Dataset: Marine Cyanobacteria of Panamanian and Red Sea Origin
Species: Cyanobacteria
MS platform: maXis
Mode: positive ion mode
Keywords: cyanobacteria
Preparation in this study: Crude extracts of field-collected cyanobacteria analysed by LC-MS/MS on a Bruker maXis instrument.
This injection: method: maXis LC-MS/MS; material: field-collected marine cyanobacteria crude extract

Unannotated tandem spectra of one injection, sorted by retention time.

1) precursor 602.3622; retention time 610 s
strong (>30%): 602.3672
medium (5-30%): 158.1060 200.1476 228.1367 239.0887 246.1472 247.1475 248.1777 262.2526 268.1404 292.1563 431.2321 531.2322 542.3446 543.3456 582.4589 599.4174 600.4135

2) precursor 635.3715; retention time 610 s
strong (>30%): 632.4072 633.3514 635.3730
medium (5-30%): 177.1054 205.0920 233.0805 251.0927 252.0849 291.0843 403.2133 463.2284 523.2397 532.1904 575.3539 576.3687 632.1450 633.1528 633.4130

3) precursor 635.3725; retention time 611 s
strong (>30%): 635.3773
medium (5-30%): 205.0847 223.0960 251.0906 295.1925 403.2096 463.2247 464.2387 499.2140 523.2452 532.1867 548.2410 575.3601 632.1470 632.4106 633.1429 633.3488 633.4042

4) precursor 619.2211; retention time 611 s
strong (>30%): 472.2243 474.2418 476.2194 515.2428 531.2397 549.2476 550.2565 551.2645 559.2323 605.2748 617.2402
medium (5-30%): 475.2405 477.2289 485.2311 486.2038 498.2003 499.2105 501.2270

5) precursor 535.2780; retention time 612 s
strong (>30%): 533.2548 535.2818
medium (5-30%): 169.0562 182.0627 246.1283 250.1254 359.1622 515.2440 516.2437
weak (<5%): 105.0674 151.0446 152.0515 153.0605 164.0543 192.0838 284.1459 360.1628 500.2193

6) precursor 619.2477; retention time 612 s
strong (>30%): 474.2390 485.2335 500.2223 501.2267 531.2357 545.2181 550.2578 551.2649 559.2329 617.2373 619.2473
medium (5-30%): 472.2188 476.2246 498.2079 499.2115 502.2277 605.2747 617.4228

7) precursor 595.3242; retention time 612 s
strong (>30%): 533.2525 593.2776 595.3284
medium (5-30%): 254.0996 292.1523 295.1965 408.2336 421.2350 422.2460 460.2221 479.2386 507.2753 509.2908 522.2975 535.2751 538.3810 567.2922 592.3517

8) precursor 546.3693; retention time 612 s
strong (>30%): 161.0592 179.0691 207.0633 225.0761 307.0936 377.1910 433.2365 546.3745
medium (5-30%): 121.0662 165.0912 226.0788 243.0844 265.0693 433.1796 434.2473 437.2121 463.2045 489.3201

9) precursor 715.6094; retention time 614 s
strong (>30%): 358.3107 359.3125
medium (5-30%): 105.0702 122.0957 658.4273
weak (<5%): 115.0960 148.0778 232.1704 380.2929 428.2358 463.3107 486.2950 546.2963 657.4190 712.3976 713.2798 713.3257 713.4262

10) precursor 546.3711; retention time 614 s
strong (>30%): 225.0734 307.0920 355.2090 377.1924 433.2359 434.2434 437.2119 463.2130 476.2182 477.2195 489.3134 521.2507 546.3782
medium (5-30%): 161.0602 179.0724 207.0646 265.0714 503.2392

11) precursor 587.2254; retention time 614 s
strong (>30%): 585.3853 587.2288
medium (5-30%): 189.1066 421.2570 422.2568 455.2218 457.2353 484.2227 485.2296 485.2741 501.2207 511.2130 512.2125 513.2305 514.2264 527.2050 529.2213 530.2239

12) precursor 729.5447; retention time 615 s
strong (>30%): 729.5439
medium (5-30%): 324.3200 516.3305
weak (<5%): 111.1168 130.0805 235.1714 251.1979 293.1415 311.2659 354.1785 360.2076 390.2433 408.2262 559.3501 589.4028 676.5370 726.4688 727.3732

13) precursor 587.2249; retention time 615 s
strong (>30%): 484.2267 585.3884 587.2268
medium (5-30%): 351.1383 455.2212 457.2356 458.2350 477.2444 481.2022 482.2055 483.2179 485.2342 511.2170 513.2248 514.2218 529.2213 545.2546 585.4982

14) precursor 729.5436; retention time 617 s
strong (>30%): 729.5472
weak (<5%): 182.1030 259.0984 268.1429 293.1429 463.3097 474.3766 518.2899 523.3311 540.2359 559.2145 671.3767 671.4854 672.4665 713.1105 724.4356 726.5386 727.4874

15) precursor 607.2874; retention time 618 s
strong (>30%): 607.2922
medium (5-30%): 533.2560 534.2579 535.2692 536.2732
weak (<5%): 308.1476 309.1507 447.2133 460.2254 461.2316 462.2369 490.2640 505.2210 507.2852 537.2739 550.2510 578.2486 604.3934

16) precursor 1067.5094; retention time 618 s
strong (>30%): 533.2546 535.2698 536.2741
medium (5-30%): 534.2576 537.2729

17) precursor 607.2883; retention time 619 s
strong (>30%): 607.2915
medium (5-30%): 533.2540 534.2572 535.2698
weak (<5%): 434.2463 447.2188 459.2155 460.2239 461.2314 462.2364 489.2649 505.2168 506.2277 506.2624 507.2712 536.2742 550.2590 578.2529

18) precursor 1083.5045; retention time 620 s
strong (>30%): 535.2704 536.2724
medium (5-30%): 533.2544 534.2568 537.2734
weak (<5%): 330.8896 535.3959 537.3801 538.2800 549.2488 549.3409 612.3169 1080.5817

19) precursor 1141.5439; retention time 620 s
strong (>30%): 535.2700 536.2721 607.2893
medium (5-30%): 533.2534 537.2785 608.2956 609.2861
weak (<5%): 534.2576 535.3939 606.2858

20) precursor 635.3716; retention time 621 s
strong (>30%): 549.2457 632.4065 633.4132 635.3749
medium (5-30%): 465.2315 503.2432 515.2530 515.3449 521.2471 531.2374 532.2446 550.2515 559.2318 565.2434 566.2462 575.3442 576.3688 633.3488

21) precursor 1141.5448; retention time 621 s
strong (>30%): 535.2705 536.2734 607.2908
medium (5-30%): 533.2540 537.2733 608.2934 609.2876
weak (<5%): 610.2871

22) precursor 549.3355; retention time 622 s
strong (>30%): 547.2307 549.3398
medium (5-30%): 207.0718 265.0683 322.1657 377.1953 378.2231 462.2012 476.2159 477.2184 477.2580 487.2115 489.2140 489.3174 501.2211 503.2426 546.3804 547.3749

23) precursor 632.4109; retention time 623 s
strong (>30%): 269.1021 403.2101 498.2071 500.2174 501.2212 531.2351 539.2440 540.2391 541.2391 549.2491 559.2318 591.2501 629.4152 630.2820 630.3981 632.4091
medium (5-30%): 499.2032 575.3562

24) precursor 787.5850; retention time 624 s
strong (>30%): 787.5891
medium (5-30%): 406.3024
weak (<5%): 105.0673 119.0816 184.0709 261.1450 291.1563 313.2738 329.1048 378.3215 407.3224 502.4122 553.3739 623.2844 662.0945 785.3326 785.4814 785.5908

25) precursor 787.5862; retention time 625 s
strong (>30%): 787.5886
weak (<5%): 155.0592 179.1121 184.0863 229.1205 392.3065 406.3129 407.2157 407.3184 408.3483 495.3613 542.4291 574.4557 712.1705 734.5642 784.1528 784.5353 785.5215

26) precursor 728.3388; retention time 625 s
strong (>30%): 634.3105 710.3349 711.3358 728.3453
medium (5-30%): 372.2292 495.4410 501.2259 502.2175 503.2422 504.2451 531.2226 616.3005 622.3084 624.3264 635.3325 651.3173 652.3216 712.3353

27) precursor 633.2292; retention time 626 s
strong (>30%): 498.2022 499.2119 500.2183 633.2315
medium (5-30%): 210.1319 460.2662 463.2339 472.2220 474.2389 501.2213 515.2454 521.2521 531.2385 532.2470 549.2461 573.3990 631.4172 631.4818

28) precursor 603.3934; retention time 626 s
strong (>30%): 279.2070 499.2119 521.3901 533.2546 535.2690 536.2946 603.4021
medium (5-30%): 159.1129 187.1467 269.1480 319.1829 344.2237 347.1620 476.7622 579.2895 583.4692 600.3790 601.3731

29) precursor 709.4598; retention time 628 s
strong (>30%): 709.4636
weak (<5%): 137.1281 191.0836 265.1053 305.1486 306.1679 377.1939 618.3214 634.3117 635.3177 651.4787 662.3175 694.3212 694.3571 695.3380 705.4977 706.5573 707.5168

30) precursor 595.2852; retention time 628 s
strong (>30%): 595.2897
medium (5-30%): 149.0978 163.0733 190.1239 286.1501 476.2193 477.2205 521.2496 534.2198 549.2519 550.2524 551.2510 569.3362 592.4212 592.5046 593.2809 593.3759 593.4261

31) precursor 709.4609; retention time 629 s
strong (>30%): 709.4643
weak (<5%): 147.1165 313.2783 381.2961 618.3257 634.3228 635.3177 649.3774 649.5295 690.4767 693.4954 694.3428 694.4175 695.3464 706.4567 706.5010 707.3965 707.4498

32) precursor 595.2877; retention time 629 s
strong (>30%): 549.2459 595.2885
medium (5-30%): 135.0863 234.1237 322.1595 451.2142 476.2194 494.2702 495.2784 521.2582 522.2625 523.2758 550.2570 551.2662 567.3098 592.4196 593.2711 593.4784

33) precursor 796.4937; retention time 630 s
strong (>30%): 796.4954
medium (5-30%): 95.0485 173.0984 184.0719 189.1167 211.0816 304.1836 305.1739 309.1369 321.1705 406.2401 416.2009 512.2864 635.3674 649.3781 738.5311 767.4506 768.5135

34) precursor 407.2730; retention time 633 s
strong (>30%): 407.2760
medium (5-30%): 182.0709 295.1492 384.7626
weak (<5%): 100.0754 149.0968 173.0932 195.1158 391.2003 405.2858

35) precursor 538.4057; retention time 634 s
strong (>30%): 236.1259 535.2604 535.3174 536.2716 536.3226
medium (5-30%): 147.1133 204.1372 208.1333 219.1025 255.1092 276.1221 296.1519 366.2560 421.2574 436.2611 462.2332 499.2869 538.4133

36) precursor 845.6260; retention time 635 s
strong (>30%): 845.6310
medium (5-30%): 375.2715
weak (<5%): 120.0842 149.1332 184.0705 569.2795 807.9982 837.3202 842.7733 843.6880

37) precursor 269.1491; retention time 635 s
strong (>30%): 269.1529
medium (5-30%): 153.0624 166.0693 169.0557 182.0628 183.0657 191.0920 206.0983 219.1053
weak (<5%): 145.1226 178.0683 184.0602 190.0037 192.0001 196.0746 197.1268 247.1387 267.2675

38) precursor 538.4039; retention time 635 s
strong (>30%): 236.1260 535.2693 535.3071 535.3210 536.2689 536.3322 538.4058
medium (5-30%): 137.0629 182.0600 192.0827 195.0649 213.0787 254.1367 276.1199 294.1364 296.1509 447.2212 477.3138

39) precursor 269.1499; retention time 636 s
strong (>30%): 269.1515
medium (5-30%): 152.0482 153.0565 169.0561 182.0621 208.0807
weak (<5%): 111.0222 125.0446 148.0506 158.1235 159.1179 164.0535 171.0494 191.1525 206.0931 208.1052 232.1182 240.1354

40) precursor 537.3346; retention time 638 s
strong (>30%): 276.1194 534.2601 535.2681 535.3235 537.3380
medium (5-30%): 109.0643 175.0393 193.0444 195.0599 202.1245 213.0730 214.1420 236.1311 250.1332 254.1349 294.1310 435.2560 508.2807

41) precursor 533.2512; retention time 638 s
strong (>30%): 533.2534
medium (5-30%): 110.0844 149.0606 151.0422 193.0535 195.0642 202.1259 213.0835 294.1239 343.2085 433.1971 435.2469 436.2545 505.2675 530.4157 530.4810 531.3781 531.4788

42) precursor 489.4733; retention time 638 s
strong (>30%): 489.4750
medium (5-30%): 110.0873 125.1280 131.0920 137.1072 151.1282 152.1272 166.1477 187.0721 207.1829 349.3254 419.4034 486.3830
weak (<5%): 193.1682 423.3831

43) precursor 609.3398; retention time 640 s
strong (>30%): 609.3444
medium (5-30%): 421.2390 522.2981 581.3121
weak (<5%): 422.2440 435.2479 436.2656 480.2403 493.2634 494.2573 508.2807 523.3005 535.2968 553.2827 582.3137 583.3166 607.2965 607.4249

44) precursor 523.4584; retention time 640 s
strong (>30%): 523.4612
medium (5-30%): 152.1298 185.1070 186.1154 200.1311 241.1702 453.3857 521.3376
weak (<5%): 96.0686 105.0693 137.1040 153.1308 381.2946 435.3740 454.3799 475.2050 520.3919 520.5102

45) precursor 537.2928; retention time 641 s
strong (>30%): 534.2526 535.2701 535.3253 537.2993
medium (5-30%): 126.0373 149.0604 166.1462 175.1068 192.0862 197.1141 200.1305 269.2026 276.1248 286.1609 359.1582 411.2636 491.2375 507.2780

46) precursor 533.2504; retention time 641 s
strong (>30%): 533.2534
medium (5-30%): 250.1196 435.2571 447.2194 461.2728 489.2678 505.2600 506.2613 507.2762 530.4649 531.4401
weak (<5%): 199.1188 213.0782 269.1406 363.1743 460.2332 490.2369 519.2405

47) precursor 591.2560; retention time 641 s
strong (>30%): 531.2324 591.2575
medium (5-30%): 299.2446 358.2177 372.2383 390.2488 462.2929 476.2143 485.2282 487.2368 494.2515 500.2296 504.2583 532.2388 549.2405 550.2521 560.2309 589.4327

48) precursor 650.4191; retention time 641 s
strong (>30%): 515.2410 531.2396 532.2346 549.2489 550.2563 605.2798 650.4217
medium (5-30%): 456.2924 499.2046 500.2171 503.2411 516.2595 521.2543 533.2450 559.2331 560.2413 590.4250 647.4283

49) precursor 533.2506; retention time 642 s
strong (>30%): 533.2532
medium (5-30%): 505.2542 506.2597
weak (<5%): 431.2236 432.1933 433.2152 434.2424 446.2505 447.2182 450.2422 460.2256 461.2631 462.2690 474.2380 490.2336 504.2180 507.2701 530.4696

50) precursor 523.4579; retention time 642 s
strong (>30%): 523.4616
medium (5-30%): 105.0673 152.1287 185.1039 186.1153 200.1336 241.1677
weak (<5%): 137.1061 151.1277 227.1559 255.1811 256.2252 267.1537 453.3867 454.3877 521.3088 521.3453 521.3992

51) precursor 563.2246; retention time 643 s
strong (>30%): 501.2256 503.2077 519.2343 563.2298
medium (5-30%): 459.2147 473.2421 475.2414 486.2002 489.2289 490.1970 491.2537 502.2299 504.2156 505.2336 520.2438 561.3320 561.3954 561.4366

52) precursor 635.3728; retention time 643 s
strong (>30%): 635.3776
medium (5-30%): 108.0407 128.0291 134.0988 189.0927 205.0850 211.0948 223.1008 251.0930 269.1008 274.1391 307.1564 463.2224 516.3226 551.2602 575.3509 576.3562 633.4169

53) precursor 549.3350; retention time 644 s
strong (>30%): 549.3369
medium (5-30%): 105.0674 121.0654 131.0845 185.0816 205.0800 211.1711 248.1058 269.1110 337.2509 379.2032 401.2699 437.2095 439.2181 475.3737 546.4014 547.3441 547.3752

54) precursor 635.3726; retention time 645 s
strong (>30%): 251.0918 635.3765
medium (5-30%): 161.0978 177.0895 205.0868 206.0877 207.0958 211.0957 233.0834 234.0852 252.0982 269.0977 403.2023 463.2324 551.2678 577.3639 632.4117 633.4152

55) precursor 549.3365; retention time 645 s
strong (>30%): 549.3380
medium (5-30%): 124.1013 139.0739 165.1347 170.0819 185.0788 192.1025 197.0813 237.1095 251.0903 253.8782 295.2211 313.2745 437.2165 546.3902 546.4981 547.3970 547.4593

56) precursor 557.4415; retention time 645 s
strong (>30%): 186.1138 557.4454
medium (5-30%): 104.0616 107.0479 149.0574 163.1154 187.1174 220.0780 279.1202 280.1241 289.1696 335.1965 426.2809 445.1830 447.2612 453.3850 554.4716 555.4512

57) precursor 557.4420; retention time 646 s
strong (>30%): 186.1147 279.1245 557.4440
medium (5-30%): 105.0685 107.0481 145.0853 149.0577 163.1107 185.1086 203.0752 207.1356 233.0783 289.1730 290.1716 305.1741 445.1850 554.4700 555.4719

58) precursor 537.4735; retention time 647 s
strong (>30%): 199.1221 537.4749
medium (5-30%): 110.0811 166.1437 188.1177 200.1327 211.0581 214.1460 215.1462 255.1810 269.1982 270.2002 272.1418 467.4024 534.2501 535.2175 535.2661 535.3131

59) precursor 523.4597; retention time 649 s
strong (>30%): 521.2553 523.4615
medium (5-30%): 95.0599 151.0751 152.1301 161.0579 179.0698 185.1067 186.1142 200.1316 207.0635 225.0739 281.1387 434.2448 453.3754 475.2497 493.2558 494.2578

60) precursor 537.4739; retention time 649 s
strong (>30%): 537.4769
medium (5-30%): 110.0817 138.0892 151.0541 161.0856 193.1261 199.1198 200.1277 214.1475 241.1220 255.1861 269.2021 448.2159 467.3945 468.3872 534.4567 535.2600 535.3171
